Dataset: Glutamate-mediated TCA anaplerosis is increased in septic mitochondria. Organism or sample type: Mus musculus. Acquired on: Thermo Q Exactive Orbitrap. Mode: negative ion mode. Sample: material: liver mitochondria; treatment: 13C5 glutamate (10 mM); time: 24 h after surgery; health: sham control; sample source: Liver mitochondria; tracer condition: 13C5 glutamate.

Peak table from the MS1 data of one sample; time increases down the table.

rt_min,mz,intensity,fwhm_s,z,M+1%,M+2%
24.37,212.166,8.7e5,10,1,12,-
24.37,443.350,2.2e5,14,-,-,-
24.38,295.240,2.4e5,12,-,-,-
24.39,214.145,2.3e5,19,-,-,-
24.41,355.261,8.3e5,12,1,24,-
24.41,215.129,7.5e5,9,1,11,-
24.41,140.108,3.0e5,35,-,-,-
24.43,300.255,2.5e6,10,1,18,2
24.43,227.130,1.0e6,8,1,14,-
24.43,469.031,2.0e5,108,-,-,-
24.44,358.261,4.1e5,9,-,-,-
24.48,216.161,1.8e6,12,1,12,-
24.48,185.044,6.8e5,167,1,7,-
24.48,221.083,3.1e5,12,-,-,-
24.49,181.010,2.2e5,60,-,-,-
24.50,296.185,1.9e5,53,-,-,-
24.52,263.013,4.5e5,60,-,-,-
24.52,230.177,4.0e5,14,1,15,-
24.52,373.272,1.9e5,10,-,-,-
24.55,345.016,5.1e5,105,1,10,-
24.58,217.145,7.6e5,8,1,12,-
24.58,223.021,2.2e6,112,-,-,-
24.58,242.177,1.3e6,8,1,13,-
24.59,206.119,2.7e5,12,-,-,-
24.62,324.144,7.8e5,8,-,-,-
24.62,129.092,6.5e5,8,-,-,-
24.63,170.155,9.7e5,8,1,12,-
24.63,513.429,2.3e5,9,1,38,-
24.64,366.264,3.8e6,8,1,21,2
24.64,240.161,1.1e6,9,1,15,-
24.64,208.135,9.4e5,9,1,15,-
24.64,448.267,8.3e5,8,1,25,-
24.64,494.335,4.1e5,8,1,30,-
24.64,569.528,3.1e5,5,1,41,-
24.64,446.387,2.3e5,8,1,35,-
24.64,591.509,2.1e5,6,1,38,-
24.64,285.257,2.1e5,6,-,-,-
24.66,224.166,2.2e5,12,-,-,-
24.67,87.045,4.6e6,4,-,-,-
24.67,144.103,4.9e5,15,-,-,-
